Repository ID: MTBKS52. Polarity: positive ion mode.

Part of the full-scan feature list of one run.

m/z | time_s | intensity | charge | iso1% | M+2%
669.622 | 1035 | 1.6e1 | - | - | -
149.937 | 1035 | 1.0e1 | - | - | -
528.436 | 1035 | 9.7e0 | - | - | -
475.404 | 1035 | 9.1e0 | - | - | -
692.697 | 1035 | 3.5e1 | - | - | -
546.500 | 1035 | 2.7e1 | - | - | -
729.656 | 1035 | 1.2e1 | - | - | -
443.342 | 1036 | 3.7e1 | - | - | -
229.143 | 1036 | 1.3e1 | - | - | -
356.305 | 1036 | 9.1e0 | - | - | -
595.603 | 1036 | 4.2e1 | - | - | -
690.693 | 1036 | 4.2e1 | - | - | -
522.511 | 1036 | 3.5e1 | - | - | -
658.626 | 1036 | 3.4e1 | - | - | -
158.972 | 1036 | 2.5e1 | - | - | -
401.949 | 1036 | 1.1e1 | - | - | -
593.583 | 1037 | 4.1e1 | - | - | -
539.537 | 1037 | 3.2e1 | - | - | -
555.572 | 1037 | 2.3e1 | - | - | -
521.484 | 1037 | 2.0e1 | - | - | -
721.732 | 1037 | 2.0e1 | - | - | -
581.585 | 1037 | 3.6e1 | - | - | -
572.515 | 1037 | 2.5e1 | - | - | -
585.521 | 1037 | 2.4e1 | - | - | -
217.112 | 1037 | 1.9e1 | - | - | -
543.490 | 1037 | 1.7e1 | - | - | -
702.690 | 1038 | 3.6e1 | - | - | -
567.565 | 1038 | 3.9e1 | - | - | -
565.550 | 1038 | 3.2e1 | - | - | -
487.379 | 1038 | 3.1e1 | - | - | -
637.659 | 1038 | 3.0e1 | - | - | -
686.652 | 1038 | 2.9e1 | - | - | -
677.684 | 1038 | 2.9e1 | - | - | -
545.488 | 1038 | 1.3e1 | - | - | -
182.196 | 1039 | 4.2e1 | - | - | -
694.688 | 1039 | 3.3e1 | - | - | -
661.651 | 1039 | 3.0e1 | - | - | -
265.972 | 1039 | 2.9e1 | - | - | -
215.134 | 1039 | 2.6e1 | - | - | -
712.696 | 1039 | 2.3e1 | - | - | -
619.463 | 1039 | 1.8e1 | - | - | -
414.279 | 1039 | 1.6e1 | - | - | -
468.459 | 1039 | 1.5e1 | - | - | -
197.987 | 1039 | 8.4e0 | - | - | -
743.697 | 1039 | 8.0e0 | - | - | -
273.172 | 1039 | 4.2e1 | - | - | -
628.571 | 1039 | 2.9e1 | - | - | -
512.520 | 1039 | 2.8e1 | 1 | 36 | 68
679.688 | 1039 | 2.6e1 | - | - | -
702.714 | 1039 | 2.5e1 | - | - | -
718.713 | 1039 | 2.4e1 | - | - | -
759.745 | 1039 | 1.0e1 | - | - | -
149.029 | 1039 | 9.1e0 | - | - | -
589.550 | 1040 | 3.2e1 | - | - | -
617.582 | 1040 | 3.1e1 | - | - | -
259.157 | 1040 | 1.3e1 | - | - | -
170.101 | 1040 | 1.1e1 | - | - | -
629.589 | 1040 | 2.8e1 | - | - | -
532.487 | 1040 | 2.6e1 | - | - | -
678.685 | 1041 | 3.8e1 | - | - | -
591.567 | 1041 | 3.8e1 | - | - | -
535.496 | 1041 | 2.4e1 | - | - | -
734.747 | 1041 | 2.2e1 | - | - | -
625.660 | 1041 | 1.8e1 | - | - | -
731.704 | 1041 | 1.4e1 | - | - | -
621.625 | 1041 | 3.9e1 | - | - | -
547.506 | 1041 | 2.1e1 | - | - | -
490.440 | 1041 | 1.3e1 | - | - | -
586.545 | 1042 | 2.8e1 | - | - | -
732.738 | 1042 | 2.3e1 | - | - | -
500.534 | 1042 | 1.3e1 | - | - | -
615.547 | 1042 | 3.3e1 | - | - | -
158.972 | 1042 | 2.6e1 | - | - | -
495.475 | 1042 | 1.4e1 | - | - | -
124.094 | 1042 | 1.3e1 | - | - | -
548.521 | 1043 | 3.8e1 | - | - | -
626.657 | 1043 | 1.9e1 | - | - | -
419.325 | 1043 | 1.4e1 | - | - | -
524.521 | 1043 | 4.3e1 | - | - | -
616.574 | 1043 | 4.2e1 | - | - | -
630.599 | 1043 | 3.9e1 | - | - | -
549.517 | 1043 | 3.4e1 | - | - | -
670.635 | 1043 | 3.2e1 | - | - | -
572.522 | 1043 | 2.5e1 | - | - | -
720.734 | 1043 | 2.3e1 | - | - | -
406.332 | 1043 | 1.5e1 | - | - | -
136.023 | 1043 | 1.1e1 | - | - | -
704.697 | 1044 | 3.3e1 | - | - | -
553.555 | 1044 | 3.3e1 | - | - | -
700.691 | 1044 | 3.1e1 | - | - | -
399.317 | 1044 | 2.9e1 | - | - | -
215.139 | 1044 | 2.9e1 | - | - | -
583.591 | 1044 | 2.4e1 | - | - | -
626.545 | 1044 | 1.8e1 | - | - | -
517.463 | 1044 | 1.1e1 | - | - | -
534.502 | 1044 | 3.0e1 | - | - | -
641.577 | 1044 | 1.6e1 | - | - | -
728.708 | 1044 | 1.5e1 | - | - | -
518.462 | 1044 | 1.0e1 | - | - | -
591.581 | 1045 | 3.9e1 | - | - | -
